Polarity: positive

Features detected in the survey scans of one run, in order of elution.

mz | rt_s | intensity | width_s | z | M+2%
111.028 | 1145 | 3.0e0 | 3 | - | -
107.955 | 1145 | 1.9e1 | 16 | - | -
114.970 | 1145 | 1.1e1 | 5 | - | -
142.966 | 1146 | 2.1e1 | 4 | - | -
163.940 | 1146 | 1.4e1 | 5 | - | -
130.015 | 1146 | 4.1e0 | 4 | - | -
155.013 | 1146 | 3.3e0 | 5 | - | -
111.973 | 1147 | 9.1e0 | 9 | - | -
111.025 | 1148 | 4.1e0 | 3 | - | -
139.966 | 1148 | 1.5e1 | 4 | - | -
142.969 | 1148 | 1.3e1 | 6 | - | -
139.027 | 1148 | 6.1e0 | 4 | - | -
102.088 | 1149 | 6.1e0 | 4 | - | -
131.934 | 1149 | 5.1e0 | 7 | - | -
106.994 | 1150 | 6.1e0 | 9 | - | -
124.951 | 1151 | 3.0e0 | 4 | - | -
263.869 | 1153 | 8.7e0 | 6 | - | -
218.877 | 1153 | 3.0e0 | 7 | - | -
105.962 | 1154 | 3.0e0 | 5 | - | -
453.782 | 1154 | 9.1e0 | 4 | - | -
144.971 | 1154 | 3.4e0 | 3 | - | -
139.970 | 1155 | 2.0e1 | 6 | - | -
102.092 | 1155 | 7.1e0 | 3 | - | -
256.890 | 1155 | 4.1e0 | 3 | - | -
193.927 | 1156 | 5.1e0 | 5 | - | -
128.954 | 1157 | 3.4e1 | 11 | - | -
145.934 | 1159 | 3.8e1 | 6 | - | -
135.947 | 1159 | 2.4e1 | 11 | - | -
100.933 | 1159 | 9.1e0 | 9 | - | -
142.965 | 1159 | 1.7e1 | 7 | - | -
155.002 | 1159 | 3.0e0 | 5 | - | -
186.960 | 1160 | 2.6e1 | 11 | - | -
141.006 | 1160 | 3.0e0 | 6 | - | -
241.889 | 1160 | 8.1e0 | 7 | - | -
130.019 | 1161 | 2.0e0 | 5 | - | -
112.956 | 1162 | 5.0e0 | 5 | - | -
163.939 | 1163 | 1.8e1 | 4 | - | -
107.954 | 1163 | 1.3e1 | 6 | - | -
102.946 | 1163 | 2.0e0 | 5 | - | -
263.874 | 1164 | 1.1e1 | 4 | - | -
130.019 | 1164 | 2.0e0 | 5 | - | -
243.890 | 1166 | 2.0e0 | 4 | - | -
129.039 | 1167 | 3.0e0 | 2 | - | -
